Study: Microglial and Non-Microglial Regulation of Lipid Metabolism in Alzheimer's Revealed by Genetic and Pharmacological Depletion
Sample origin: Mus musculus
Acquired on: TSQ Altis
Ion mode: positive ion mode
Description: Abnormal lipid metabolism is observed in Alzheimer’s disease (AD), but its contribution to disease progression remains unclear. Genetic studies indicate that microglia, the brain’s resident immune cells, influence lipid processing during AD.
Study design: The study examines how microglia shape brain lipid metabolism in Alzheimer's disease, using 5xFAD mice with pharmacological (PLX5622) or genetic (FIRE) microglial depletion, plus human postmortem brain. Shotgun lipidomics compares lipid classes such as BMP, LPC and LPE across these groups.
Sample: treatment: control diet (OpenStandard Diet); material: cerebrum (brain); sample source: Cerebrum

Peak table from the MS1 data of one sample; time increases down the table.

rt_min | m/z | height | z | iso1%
6.61 | 667.0 | 2.0e5 | - | -
6.61 | 950.2 | 1.8e5 | - | -
6.61 | 621.9 | 1.7e5 | - | -
6.63 | 929.3 | 2.5e5 | - | -
6.64 | 661.2 | 6.7e5 | - | -
6.64 | 827.1 | 3.2e5 | 1 | 64
6.64 | 662.6 | 3.2e5 | - | -
6.65 | 709.7 | 3.0e5 | - | -
6.65 | 712.0 | 2.4e5 | - | -
6.65 | 908.2 | 2.1e5 | - | -
6.65 | 996.3 | 2.0e5 | 1 | 76
6.65 | 610.0 | 1.8e5 | - | -
6.67 | 976.2 | 2.1e5 | - | -
6.67 | 719.9 | 1.9e5 | - | -
6.68 | 891.3 | 2.8e5 | - | -
6.68 | 970.8 | 2.5e5 | - | -
6.68 | 882.9 | 2.4e5 | - | -
6.68 | 978.0 | 1.7e5 | - | -
6.69 | 868.8 | 8.9e5 | - | -
6.69 | 672.7 | 4.8e5 | - | -
6.69 | 673.5 | 4.7e5 | - | -
6.69 | 647.1 | 2.8e5 | - | -
6.69 | 697.8 | 2.7e5 | - | -
6.69 | 911.1 | 2.2e5 | - | -
6.69 | 961.1 | 2.1e5 | - | -
6.71 | 938.0 | 2.4e5 | - | -
6.71 | 978.6 | 2.4e5 | - | -
6.71 | 922.5 | 2.0e5 | - | -
6.72 | 884.1 | 3.1e5 | - | -
6.72 | 930.0 | 2.8e5 | - | -
6.72 | 880.0 | 2.5e5 | - | -
6.72 | 624.3 | 2.2e5 | - | -
6.72 | 959.5 | 2.1e5 | - | -
6.72 | 706.1 | 2.1e5 | - | -
6.73 | 715.4 | 4.0e5 | - | -
6.73 | 897.6 | 3.5e5 | - | -
6.73 | 884.8 | 3.1e5 | - | -
6.73 | 870.2 | 2.2e5 | - | -
6.73 | 955.1 | 2.0e5 | - | -
6.73 | 994.0 | 1.8e5 | - | -
6.75 | 722.0 | 3.7e5 | - | -
6.75 | 982.1 | 2.2e5 | - | -
6.75 | 690.0 | 1.9e5 | - | -
6.76 | 964.1 | 2.2e5 | - | -
6.76 | 637.0 | 2.0e5 | - | -
6.76 | 939.3 | 1.7e5 | - | -
6.77 | 747.9 | 2.1e5 | - | -
6.77 | 825.3 | 2.0e5 | - | -
6.79 | 935.8 | 4.8e5 | 1 | 60
6.79 | 750.7 | 4.5e5 | - | -
6.79 | 684.5 | 2.9e5 | - | -
6.79 | 945.0 | 2.5e5 | - | -
6.79 | 707.0 | 2.3e5 | - | -
6.79 | 710.0 | 2.2e5 | - | -
6.79 | 925.2 | 1.8e5 | - | -
6.79 | 919.2 | 1.7e5 | - | -
6.80 | 910.7 | 2.8e5 | - | -
6.80 | 966.4 | 2.3e5 | - | -
6.80 | 625.1 | 2.1e5 | - | -
6.80 | 873.2 | 1.9e5 | - | -
6.80 | 989.8 | 1.8e5 | - | -
6.81 | 902.6 | 5.3e5 | - | -
6.81 | 901.8 | 3.4e5 | - | -
6.81 | 885.0 | 2.4e5 | - | -
6.81 | 884.0 | 2.3e5 | - | -
6.81 | 875.9 | 1.8e5 | - | -
6.83 | 748.9 | 3.9e5 | - | -
6.83 | 990.9 | 2.9e5 | - | -
6.83 | 869.4 | 2.8e5 | - | -
6.83 | 890.8 | 2.8e5 | - | -
6.83 | 993.3 | 2.2e5 | - | -
6.83 | 907.4 | 2.1e5 | - | -
6.84 | 987.6 | 3.3e5 | - | -
6.84 | 928.0 | 2.7e5 | - | -
6.84 | 714.1 | 2.6e5 | - | -
6.84 | 989.0 | 2.6e5 | - | -
6.84 | 703.2 | 2.4e5 | - | -
6.84 | 986.1 | 2.1e5 | - | -
6.84 | 923.9 | 2.0e5 | - | -
6.85 | 890.6 | 6.7e5 | - | -
6.85 | 885.6 | 3.3e5 | - | -
6.85 | 677.0 | 2.5e5 | - | -
6.85 | 917.4 | 2.4e5 | - | -
6.85 | 909.1 | 2.0e5 | - | -
6.85 | 937.1 | 1.9e5 | - | -
6.85 | 977.1 | 1.8e5 | - | -
6.85 | 626.3 | 1.7e5 | - | -
6.87 | 691.3 | 2.6e5 | - | -
6.87 | 994.5 | 2.3e5 | - | -
6.87 | 633.9 | 2.2e5 | - | -
6.87 | 974.0 | 1.9e5 | - | -
6.87 | 620.5 | 1.7e5 | - | -
6.88 | 721.5 | 8.2e5 | - | -
6.88 | 701.1 | 2.2e5 | - | -
6.88 | 953.8 | 2.2e5 | - | -
6.88 | 990.0 | 1.9e5 | - | -
6.89 | 949.6 | 1.7e5 | - | -
6.92 | 701.8 | 2.9e5 | - | -
6.93 | 942.1 | 2.3e5 | - | -
6.93 | 622.6 | 1.8e5 | - | -
